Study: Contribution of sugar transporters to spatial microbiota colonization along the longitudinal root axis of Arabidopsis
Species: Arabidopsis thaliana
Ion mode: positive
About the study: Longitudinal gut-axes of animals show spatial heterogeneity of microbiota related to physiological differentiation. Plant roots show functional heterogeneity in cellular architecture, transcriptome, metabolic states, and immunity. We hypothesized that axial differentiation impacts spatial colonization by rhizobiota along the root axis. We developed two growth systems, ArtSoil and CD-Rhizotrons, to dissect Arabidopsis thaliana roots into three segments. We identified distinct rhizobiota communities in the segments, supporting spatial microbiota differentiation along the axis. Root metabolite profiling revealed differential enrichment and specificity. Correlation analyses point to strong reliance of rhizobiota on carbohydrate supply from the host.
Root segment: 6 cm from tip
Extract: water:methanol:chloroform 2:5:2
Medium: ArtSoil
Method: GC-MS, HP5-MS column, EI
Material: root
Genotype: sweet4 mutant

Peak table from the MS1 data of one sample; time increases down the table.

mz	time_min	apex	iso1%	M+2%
278.1	19.96	3.5e3	-	-
67.0	19.96	3.4e3	-	-
88.0	19.96	3.3e3	-	-
235.1	19.96	3.2e3	-	-
290.1	19.96	3.2e3	-	-
344.0	19.96	3.1e3	-	-
114.0	19.96	3.0e3	-	-
239.0	19.96	2.9e3	-	-
481.2	19.96	2.8e3	42	22
140.0	19.96	2.7e3	-	-
174.0	19.96	2.7e3	-	-
182.0	19.96	2.6e3	-	-
176.0	19.96	2.5e3	-	-
188.1	19.96	2.5e3	-	-
61.0	19.96	2.3e3	-	-
125.0	19.96	2.2e3	-	-
459.0	19.96	2.2e3	-	-
405.1	19.96	2.1e3	-	-
378.1	19.96	2.0e3	-	-
69.0	19.96	1.7e4	-	-
435.2	19.96	1.7e4	-	-
183.0	19.96	1.5e4	19	-
369.1	19.96	1.5e4	40	28
317.1	19.96	1.4e4	-	-
267.0	19.96	1.3e4	27	-
436.3	19.96	1.1e4	-	-
292.1	19.96	1.1e4	-	-
415.0	19.96	1.1e4	40	-
401.0	19.96	1.0e4	40	29
303.1	19.96	9.9e3	-	-
102.1	19.96	9.5e3	-	-
318.2	19.96	9.1e3	-	-
327.0	19.96	8.7e3	-	-
289.1	19.96	8.2e3	-	-
279.1	19.96	7.8e3	-	-
505.1	19.96	7.2e3	38	21
325.0	19.96	6.9e3	34	-
463.2	19.96	6.8e3	-	-
359.1	19.96	6.4e3	-	-
464.2	19.96	6.3e3	-	-
